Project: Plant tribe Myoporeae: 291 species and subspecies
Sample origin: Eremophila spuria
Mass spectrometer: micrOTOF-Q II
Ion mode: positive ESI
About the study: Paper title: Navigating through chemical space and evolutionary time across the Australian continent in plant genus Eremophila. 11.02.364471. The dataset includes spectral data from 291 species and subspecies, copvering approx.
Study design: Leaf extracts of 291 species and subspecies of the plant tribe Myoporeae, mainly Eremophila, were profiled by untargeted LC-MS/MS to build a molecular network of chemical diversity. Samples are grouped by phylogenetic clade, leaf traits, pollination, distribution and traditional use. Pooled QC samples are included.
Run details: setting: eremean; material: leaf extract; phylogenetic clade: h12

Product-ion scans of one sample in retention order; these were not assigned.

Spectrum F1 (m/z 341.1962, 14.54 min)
281.1871   1000
225.1245   838
207.1171   190
226.1273   185
211.1103   173
282.1954   161
199.1112   138
239.1393   129
83.0837   108
197.0965   107
173.1007   96
227.1408   93
181.1005   84
81.0666   81
171.0757   77
175.1118   71
213.1225   71
323.1182   66
227.0709   65
69.0700   62
210.1013   60
225.2483   58

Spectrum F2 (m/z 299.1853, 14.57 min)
185.0948   1000
159.0797   999
201.1284   711
173.0941   606
225.1269   566
241.1577   463
171.0789   352
199.1102   295
69.0682   274
207.1184   233
243.1372   219
161.0953   214
210.1027   198
147.0820   192
83.0840   188
186.0997   187
81.0696   174
195.0792   167
109.1005   156
213.1302   154
215.1414   154
95.0855   154

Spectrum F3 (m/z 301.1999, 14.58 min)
159.0800   1000
185.0953   502
173.0954   391
171.0820   291
69.0693   286
147.0793   227
201.1272   214
81.0699   197
160.0821   182
199.1074   170
121.0666   167
161.0925   163
225.1246   160
187.1089   137
227.1400   137
109.0982   116
213.1264   112
202.1292   108
174.0998   107
241.1603   106
243.1564   104
172.0822   101

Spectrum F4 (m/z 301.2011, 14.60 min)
159.0793   1000
173.0948   456
171.0797   428
185.0951   418
69.0687   287
81.0690   211
161.0973   208
147.0786   179
121.0648   177
227.1451   167
199.1122   160
187.1111   150
213.1246   148
201.1305   143
225.1246   103
241.1591   95
160.0829   94
175.1122   91
172.0848   91
131.0828   90
71.0825   89
95.0834   78

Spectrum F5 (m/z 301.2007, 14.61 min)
159.0808   1000
171.0786   461
173.0968   423
185.0945   375
81.0693   272
147.0782   254
121.0650   184
227.1401   183
161.0965   180
69.0691   175
201.1260   152
199.1100   145
160.0835   130
299.0817   130
123.1153   122
158.0713   115
109.1007   112
213.1244   99
186.0995   97
241.1626   95
95.0868   75
172.0856   75

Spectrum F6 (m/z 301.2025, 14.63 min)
159.0801   1000
173.0937   474
185.0933   406
171.0779   363
69.0679   288
299.0931   214
172.0850   168
227.1389   157
83.0849   146
121.0653   142
201.1247   137
161.0945   137
187.1107   129
160.0886   124
147.0778   117
81.0724   99
145.0982   97
123.1156   96
199.1111   95
131.0824   89
144.0593   87
213.1285   87

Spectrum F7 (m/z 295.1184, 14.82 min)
237.0892   1000
265.0828   217
213.0907   158
185.0893   153
209.0934   146
223.0991   117
252.0797   113
196.0758   107
263.1008   107
266.0802   107
277.1232   102
157.0961   99
238.1469   95
242.1427   90
175.1035   89
227.1042   89
209.1339   81

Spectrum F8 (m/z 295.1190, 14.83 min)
237.0911   1000
237.0587   360
280.1108   316
252.0810   236
187.1136   223
265.0819   209
189.1424   195
266.0963   192
215.1111   170
263.0992   168
293.1937   159
95.0787   146
238.0689   143
248.0914   143
223.0970   140
213.0918   137

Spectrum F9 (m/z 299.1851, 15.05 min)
189.0917   1000
243.1390   712
161.0946   507
161.0597   465
187.0753   400
201.0877   368
229.1288   269
69.0695   268
81.0681   253
257.1511   234
137.0580   227
244.1348   225
215.1031   216
159.0788   204
121.0635   180
109.0996   179
173.0925   171
162.0593   167
149.0612   159
214.1031   159
175.0748   153
225.1285   150

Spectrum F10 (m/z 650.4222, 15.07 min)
317.2101   1000
299.1985   958
318.2141   198
300.2028   189
243.1354   176
189.0885   70
175.0746   55
244.1361   55
207.1051   54
217.1238   32
201.0953   32
229.1219   31
261.1468   31

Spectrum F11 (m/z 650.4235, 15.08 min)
299.1988   1000
317.2092   997
318.2113   299
300.2020   204
243.1338   162
189.0914   70
261.1455   56
175.0802   56
187.0719   42
207.1006   39
123.1188   37
281.1965   36
201.0942   33

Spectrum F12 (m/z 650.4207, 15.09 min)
317.2089   1000
299.2002   969
318.2133   235
300.2022   207
243.1369   138
189.0902   67
261.1477   65
175.0734   65
334.2327   46
207.0968   45
187.0706   35
123.1154   35
137.0592   34
301.1970   31
125.1303   31

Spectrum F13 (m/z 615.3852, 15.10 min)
299.1998   1000
189.0944   227
300.2057   160
203.1020   124
243.1661   102
315.1960   89
243.1316   88
217.1191   86
201.0829   84
162.0681   73
317.2153   73
137.0622   63
260.7967   57
175.0790   56
109.1067   54
177.0861   53
179.1088   53
136.1494   51
153.0879   50
225.1651   50
257.1555   50
171.0800   49

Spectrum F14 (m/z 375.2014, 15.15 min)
201.0904   1000
187.0755   847
69.0690   711
241.1212   616
285.1806   542
297.1897   535
267.1741   385
227.1074   348
111.1161   320
215.1025   284
202.0940   263
211.1099   234
298.1888   206
279.1743   189
242.1268   163
175.0751   162
223.1089   137
213.0937   128
109.1011   125
315.1946   121
229.1205   109
280.1800   104

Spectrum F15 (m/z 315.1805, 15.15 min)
201.0913   1000
69.0689   944
187.0766   815
213.0912   591
243.1377   455
157.0643   368
189.0902   326
223.1092   306
161.0602   305
171.0779   269
211.1146   268
175.0717   241
225.1265   235
227.1070   228
215.1063   226
241.1224   215
137.0596   210
229.1237   202
163.0759   201
195.1156   201
197.1279   191
197.0972   190

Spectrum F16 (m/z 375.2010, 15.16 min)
201.0902   1000
187.0749   697
241.1239   563
297.1837   480
69.0692   466
285.1838   431
267.1729   408
227.1070   326
111.1170   191
279.1756   191
211.1096   189
202.0940   183
215.1060   168
315.1979   150
242.1275   142
223.1121   137
188.0778   130
286.1868   128
298.1867   125
268.1751   119
213.0947   96
185.0924   75

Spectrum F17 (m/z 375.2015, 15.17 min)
201.0903   1000
187.0747   748
241.1205   516
69.0686   408
297.1850   386
285.1846   372
227.1067   333
267.1733   272
279.1724   178
215.1051   151
211.1119   129
286.1884   125
188.0778   120
202.0926   116
315.1974   108
111.1174   105
175.0740   96
223.1112   91
242.1217   78
231.0989   76
213.0892   76
298.1977   74

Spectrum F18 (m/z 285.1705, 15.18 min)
201.0893   1000
187.0716   744
69.0681   271
155.0857   236
183.0809   191
225.1259   157
211.1077   138
202.1050   118
224.1148   96
159.0791   94
197.1293   92
183.1168   86
197.0989   76
224.1512   76
111.1258   74
267.1798   73
212.1084   67
215.1035   63
189.0982   59
169.1027   56
188.0769   56
239.1828   52

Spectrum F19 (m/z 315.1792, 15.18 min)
201.0898   1000
187.0751   953
69.0691   699
213.0906   421
223.1118   286
227.1055   261
211.1085   249
241.1218   200
225.1268   184
215.1091   177
243.1367   147
202.0927   144
185.0993   143
197.0951   141
183.0789   138
188.0797   119
199.0754   119
195.1154   118
267.1756   113
183.1143   106
157.0651   104
109.0987   95

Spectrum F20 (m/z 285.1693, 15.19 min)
201.0920   1000
187.0775   658
183.0794   297
211.1088   215
155.0863   211
183.1133   194
197.0952   157
202.0905   138
69.0699   128
225.1339   124
188.0782   112
212.1154   109
267.1701   103
185.1019   90
184.0821   83
169.1058   77
215.1073   67
156.0856   65
129.0904   49
157.1199   49
224.1233   47
202.1530   44

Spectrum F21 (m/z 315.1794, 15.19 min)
201.0903   1000
187.0751   959
69.0689   640
213.0879   352
223.1102   274
227.1039   198
241.1221   198
211.1096   194
267.1738   159
225.1256   150
215.1058   146
195.1133   141
185.0927   120
183.1153   118
183.0802   115
243.1389   108
157.0640   105
197.0954   104
199.0740   99
188.0789   94
209.0964   93
202.0960   93

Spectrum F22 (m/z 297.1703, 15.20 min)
223.1128   1000
241.1204   778
227.1056   718
187.0740   684
213.0904   544
279.1717   466
195.1160   426
187.1054   381
209.0936   326
69.0690   235
251.1791   220
199.0794   187
224.1142   179
228.1110   170
237.1232   168
215.1038   161
189.0914   155
242.1213   154
280.1713   132
226.0617   131
181.1002   129
211.1074   116

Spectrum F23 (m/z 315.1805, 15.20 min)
201.0915   1000
187.0748   976
69.0692   705
213.0904   302
223.1112   280
241.1230   225
227.1051   221
267.1750   173
215.1062   157
183.0794   137
211.1117   133
185.0916   122
199.0733   119
197.0976   115
209.0995   115
188.0795   113
202.0956   108
157.0661   105
225.1282   100
175.0763   98
224.1168   98
183.1113   93

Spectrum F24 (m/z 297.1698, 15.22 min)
223.1096   1000
241.1214   652
227.1111   646
187.0718   636
213.0908   482
195.1157   461
279.1743   379
187.1059   260
69.0693   248
199.0749   232
209.0944   204
215.1060   202
181.0961   197
224.1162   174
226.0670   157
237.1281   155
280.1732   151
185.0936   130
228.1121   118
201.0887   114
243.1435   110
214.0908   107

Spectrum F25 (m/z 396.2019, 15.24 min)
378.2075   1000
379.2063   432
350.2090   383
310.1735   331
322.1781   189
360.2017   137
351.2083   126
377.2539   82
360.2586   81
377.3016   76
379.3025   74
260.1687   54
135.1136   51
240.1058   51
172.0873   49
323.1848   49

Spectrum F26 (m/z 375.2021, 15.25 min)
201.0918   1000
187.0746   696
241.1204   495
69.0688   431
297.1830   422
285.1842   355
267.1711   304
227.1079   219
279.1744   214
211.1112   200
111.1176   190
215.1070   141
202.0936   134
242.1271   128
175.0736   115
223.1128   109
188.0791   99
177.0927   98
213.0948   97
228.1054   94
197.0905   86
286.1846   82

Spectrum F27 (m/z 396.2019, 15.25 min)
378.2018   1000
310.1845   249
350.2119   244
379.2096   207
360.1960   96
351.2141   95
311.1867   76
322.1836   68
380.2152   61
377.2612   59

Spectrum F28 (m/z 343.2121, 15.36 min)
159.0801   1000
171.0812   622
173.0952   587
69.0692   403
199.1104   341
283.2028   269
227.1418   264
185.0970   252
201.1246   250
213.1213   222
109.1009   186
174.1008   176
121.0639   169
147.0841   148
241.1605   134
187.1210   127
160.0809   109
161.0988   104
95.0868   94
172.0880   90
131.0843   82
200.1167   81

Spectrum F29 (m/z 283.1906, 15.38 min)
171.0795   1000
185.0950   860
173.0970   626
159.0798   491
213.1280   432
227.1427   384
199.1110   332
69.0673   322
121.0642   255
161.0939   241
187.1122   231
147.0798   218
123.1172   217
172.0846   215
157.1011   199
186.1033   151
95.0848   150
174.0972   142
184.0838   142
201.1255   141
214.1319   137
109.0994   134

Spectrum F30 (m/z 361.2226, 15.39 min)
159.0807   1000
173.0951   782
171.0805   631
243.1729   463
227.1429   410
283.2030   406
185.0965   320
69.0693   309
199.1118   294
147.0815   285
187.1110   284
213.1279   277
161.0941   261
81.0697   162
109.1018   146
175.1114   132
201.1276   126
121.0631   124
123.1166   123
172.0862   106
189.0926   99
133.0639   89

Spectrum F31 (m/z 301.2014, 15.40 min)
159.0800   1000
173.0961   856
147.0798   772
243.1746   692
187.1127   569
171.0802   398
161.0961   320
69.0693   289
185.0966   284
81.0689   280
121.0656   277
175.1109   251
188.1145   163
109.1024   161
201.1255   152
172.0860   144
174.0990   141
149.0943   141
213.1253   140
95.0852   138
160.0841   132
244.1760   115

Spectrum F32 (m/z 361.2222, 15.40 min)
159.0801   1000
173.0963   611
171.0807   572
243.1739   380
227.1431   326
283.2056   305
187.1099   267
185.0959   265
147.0793   235
161.0943   216
213.1286   214
69.0695   213
199.1099   209
109.1007   152
201.1278   151
123.1181   142
175.1107   123
81.0699   114
160.0828   98
189.0911   94
121.0648   86
174.0995   86

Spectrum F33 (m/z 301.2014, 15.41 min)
159.0797   1000
173.0951   760
243.1742   640
147.0801   619
187.1123   498
161.0959   336
171.0794   318
81.0694   249
185.0955   231
69.0695   220
121.0651   205
175.1104   186
135.0803   163
160.0855   132
174.0986   131
227.1443   131
172.0847   129
244.1751   129
199.1088   129
201.1246   120
188.1148   97
95.0834   96

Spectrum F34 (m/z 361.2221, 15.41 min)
159.0801   1000
173.0954   743
171.0804   628
243.1738   410
227.1422   391
185.0958   342
283.2052   314
147.0794   272
199.1101   256
187.1119   256
69.0691   253
161.0960   227
213.1264   223
109.1015   161
201.1269   149
123.1176   116
81.0695   114
175.1088   113
160.0846   109
121.0646   101
95.0854   96
172.0844   90

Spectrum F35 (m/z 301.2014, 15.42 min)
159.0794   1000
173.0948   812
243.1734   690
147.0799   684
187.1116   516
171.0796   417
161.0954   380
69.0697   287
175.1110   265
185.0959   255
81.0692   242
121.0645   224
227.1429   156
213.1253   133
201.1275   126
199.1121   126
174.0999   108
172.0863   108
160.0836   107
109.1019   101
158.0722   100
145.1006   98

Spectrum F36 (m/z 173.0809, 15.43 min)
158.0714   1000
129.0690   406
128.0613   390
130.0762   270
115.0549   231
157.0637   192
105.0698   176
155.0852   145
91.0546   136
145.0985   128
145.0653   120
143.0848   118
153.0719   96
171.0809   95
141.0661   88
117.0683   83
154.0789   80
159.0765   77
121.0616   59
146.0732   51
131.0811   48
127.0505   46

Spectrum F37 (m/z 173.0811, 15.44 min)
158.0724   1000
128.0604   533
129.0686   447
130.0758   360
115.0535   325
105.0694   288
155.0835   249
117.0681   194
143.0850   187
145.0671   186
157.0647   180
91.0531   139
145.1016   136
159.0758   113
153.0710   97
140.0596   86
121.0675   85
171.0788   79
103.0511   69
146.0697   67
152.0605   63
160.0808   59

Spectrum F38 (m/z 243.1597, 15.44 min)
173.0938   1000
187.1122   896
172.0885   481
188.1133   364
201.1266   360
171.0808   292
135.0802   242
159.0831   231
159.1165   196
185.0950   179
158.0703   178
174.1004   163
149.0987   161
186.1020   151
145.1015   148
160.0857   142
175.1114   138
121.0972   131
161.0933   131
105.0712   115
79.0532   106
147.0791   97

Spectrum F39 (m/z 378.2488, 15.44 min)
159.0822   1000
243.1736   699
173.0961   619
283.2031   447
171.0801   436
187.1113   359
147.0794   339
227.1450   284
213.1267   271
121.0631   258
81.0675   257
301.2146   250
123.1162   248
161.0951   225
109.1007   178
185.0946   176
284.2119   173
69.0694   163
175.1113   162
199.1134   160
149.0932   141
95.0871   140

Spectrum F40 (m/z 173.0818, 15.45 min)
158.0725   1000
128.0606   567
129.0690   405
130.0769   232
105.0685   208
155.0843   192
157.0648   190
115.0564   160
159.0755   157
145.0610   144
145.1008   135
117.0702   133
143.0879   113
121.0623   110
153.0733   96
154.0739   88
116.0661   72
91.0535   71
146.0681   56
160.0862   54
141.0725   52
171.0790   46

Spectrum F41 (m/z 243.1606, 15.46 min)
173.0960   1000
187.1114   979
135.0788   355
201.1220   286
149.0974   243
158.0707   242
185.0969   238
159.0819   237
172.1061   192
159.1104   190
145.1000   187
174.0990   178
186.1020   176
188.1182   174
171.0811   171
93.0676   157
161.0937   144
105.0693   135
121.0664   134
200.1150   122
175.1117   115
189.1196   97

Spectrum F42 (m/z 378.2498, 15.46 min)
159.0802   1000
173.0940   723
243.1745   597
227.1420   429
283.2085   336
147.0797   314
171.0820   301
161.0970   292
199.1136   259
69.0689   253
187.1121   226
123.1181   224
301.2125   212
213.1266   179
175.1077   176
81.0688   174
174.1008   168
185.0948   156
201.1272   136
109.1001   117
284.2040   96
215.1449   94

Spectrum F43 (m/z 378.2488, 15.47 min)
159.0794   1000
173.0952   835
243.1781   536
227.1428   479
283.2078   469
171.0791   465
147.0810   425
69.0690   391
175.1078   262
161.0938   255
123.1224   235
185.0983   231
213.1298   219
187.1134   218
199.1078   196
244.1768   193
301.2208   178
109.1001   167
174.1019   166
201.1247   159
81.0702   137
121.0639   137

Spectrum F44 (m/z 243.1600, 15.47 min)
187.1116   1000
173.0954   667
172.0872   433
185.0959   241
135.0760   233
200.1201   203
201.1218   196
171.0847   191
188.1197   187
69.0697   180
149.0957   180
159.0824   174
186.0976   166
174.0995   162
159.1158   160
161.0970   128
199.1137   102
202.1272   98
121.0606   96
175.1115   95
160.0806   94
184.0867   88

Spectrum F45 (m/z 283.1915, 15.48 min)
171.0799   1000
185.0956   973
173.0966   586
159.0812   498
199.1104   480
213.1278   426
69.0697   414
227.1423   369
109.1020   287
147.0798   265
187.1119   224
81.0698   205
172.0857   205
158.0724   185
121.0621   184
123.1180   177
157.1021   173
186.1001   154
95.0863   142
201.1236   139
161.0964   138
143.0850   131

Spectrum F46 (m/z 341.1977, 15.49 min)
159.0795   1000
173.0953   729
171.0799   613
69.0700   309
225.1272   287
185.0962   284
199.1110   260
227.1413   247
213.1269   244
201.1270   195
283.2059   183
109.1006   176
281.1908   166
187.1107   135
147.0795   133
123.1170   106
207.1180   101
81.0694   99
175.1116   98
161.0943   94
95.0852   76
83.0852   70

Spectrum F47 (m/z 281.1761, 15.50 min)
171.0807   1000
185.0966   825
199.1081   576
173.0973   532
159.0813   476
227.1431   374
213.1290   369
69.0699   305
81.0694   287
201.1256   277
147.0788   272
121.0632   254
161.0932   242
225.1255   211
212.1166   206
207.1151   201
95.0851   199
175.1128   191
239.1441   190
109.0980   173
123.1164   172
157.1008   172

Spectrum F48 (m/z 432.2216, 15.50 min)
311.1621   1000
295.1695   913
109.1021   555
313.1758   484
267.1734   423
203.0712   344
312.1696   246
227.0673   181
201.0494   147
296.1885   143
239.1062   137
293.1514   137
283.1756   118
255.1033   99
265.1590   91
201.0791   89
241.0893   85
268.1802   80
314.1867   80
213.0899   78
252.1074   74
297.1642   72

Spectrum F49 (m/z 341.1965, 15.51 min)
159.0803   1000
173.0961   813
171.0800   677
225.1269   430
69.0693   403
199.1113   402
185.0952   374
281.1900   314
227.1410   244
213.1290   235
109.1007   210
201.1261   202
187.1101   174
283.2061   171
207.1164   142
123.1156   142
226.1259   114
83.0852   113
175.1102   109
147.0799   108
161.0955   99
241.1613   94

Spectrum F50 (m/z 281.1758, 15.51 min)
171.0786   1000
159.0824   500
185.0973   479
173.0997   345
227.1423   327
69.0676   277
199.1092   267
213.1282   252
225.1270   238
109.1006   216
199.1479   206
197.0976   199
81.0696   197
201.1268   190
172.0852   182
207.1152   177
95.0869   171
147.0770   168
158.0739   167
175.1123   160
195.0756   148
121.0641   140

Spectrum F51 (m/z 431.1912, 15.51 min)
311.1617   1000
295.1706   525
109.1009   513
267.1729   269
203.0690   260
313.1794   238
312.1711   230
201.0522   173
229.0835   105
283.1685   94
227.0707   92
241.0850   88
296.1729   81
255.0986   76
215.0696   71
268.1804   69
293.1544   68
83.0109   62
355.1905   61
204.0746   60
265.1547   59
69.0690   57

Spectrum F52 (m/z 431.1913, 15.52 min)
311.1638   1000
109.1007   514
295.1688   387
203.0703   302
312.1665   286
313.1766   238
267.1738   214
201.0550   156
227.0661   129
283.1642   108
314.1862   92
241.0870   83
67.0531   73
227.1082   71
293.1558   67
215.0761   64
187.0748   64
296.1692   64
229.0856   63
255.0975   61
241.1240   59
268.1786   57

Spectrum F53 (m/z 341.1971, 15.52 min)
159.0801   1000
173.0959   889
225.1266   783
171.0806   572
69.0696   434
281.1884   429
185.0969   380
199.1134   326
227.1418   302
201.1262   279
207.1170   276
213.1268   249
109.1010   248
283.2072   229
123.1167   197
187.1099   181
226.1295   171
83.0850   167
81.0702   159
282.1869   150
197.0957   148
161.0986   139

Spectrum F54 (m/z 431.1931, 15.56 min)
311.1638   1000
109.1008   525
203.0721   275
312.1674   232
295.1689   198
201.0553   128
227.0709   126
241.0821   115
215.0685   105
313.1752   103
283.1722   94
255.1069   78
267.1762   68
225.0888   65
229.0828   65
204.0715   62
293.1500   58
110.1043   52
269.1192   47
67.0541   44
228.0732   42
268.1048   41

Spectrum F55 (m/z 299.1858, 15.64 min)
187.0727   1000
189.0892   846
163.0732   724
215.1036   681
243.1380   681
201.0914   642
95.0847   514
175.0737   489
69.0687   479
239.1423   448
229.1230   431
123.1156   415
157.0648   385
137.0592   374
225.1258   336
143.0855   324
177.0884   322
244.1435   319
81.0717   318
171.0812   310
197.0935   303
183.1182   299

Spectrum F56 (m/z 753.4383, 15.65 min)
299.1993   1000
317.2102   870
273.1847   485
359.2214   367
300.2024   212
318.2137   185
205.0851   110
175.0733   103
274.1880   81
360.2255   80
243.1352   73
189.0897   62
193.0855   48
217.1213   40

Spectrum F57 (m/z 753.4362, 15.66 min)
299.2000   1000
317.2099   862
273.1838   418
359.2210   348
300.2032   201
318.2144   188
360.2198   121
205.0858   104
175.0762   80
274.1896   78
243.1374   76
189.0908   54
163.0739   47
193.0882   46
217.1189   37
123.1136   32
177.0898   31
207.1018   31

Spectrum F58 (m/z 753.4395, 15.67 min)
299.1996   1000
317.2100   746
273.1834   432
359.2205   334
318.2150   159
300.2036   144
274.1899   91
243.1384   89
360.2256   73
175.0736   72
189.0915   66
205.0860   65
207.0994   37
193.0830   36
163.0732   34
217.1211   32

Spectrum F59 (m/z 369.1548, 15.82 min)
309.1445   1000
281.1551   830
95.0854   730
327.1580   724
199.0750   519
211.1054   346
235.1466   313
263.1455   302
310.1525   238
225.0924   213
253.1564   188
236.1492   178
183.1082   165
197.0960   163
213.0938   163
239.1042   160
328.1691   140
69.0331   135
227.0772   129
200.0764   118
173.0654   115
243.0710   90

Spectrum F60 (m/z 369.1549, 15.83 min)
309.1475   1000
281.1541   863
327.1583   850
95.0855   564
199.0733   548
211.1121   470
235.1453   398
263.1436   363
310.1498   333
211.0757   206
253.1577   197
227.0715   187
173.0569   179
69.0698   161
183.1127   161
225.0964   155
169.1010   148
328.1644   147
197.0973   133
239.1017   131
213.0938   130
282.1590   129
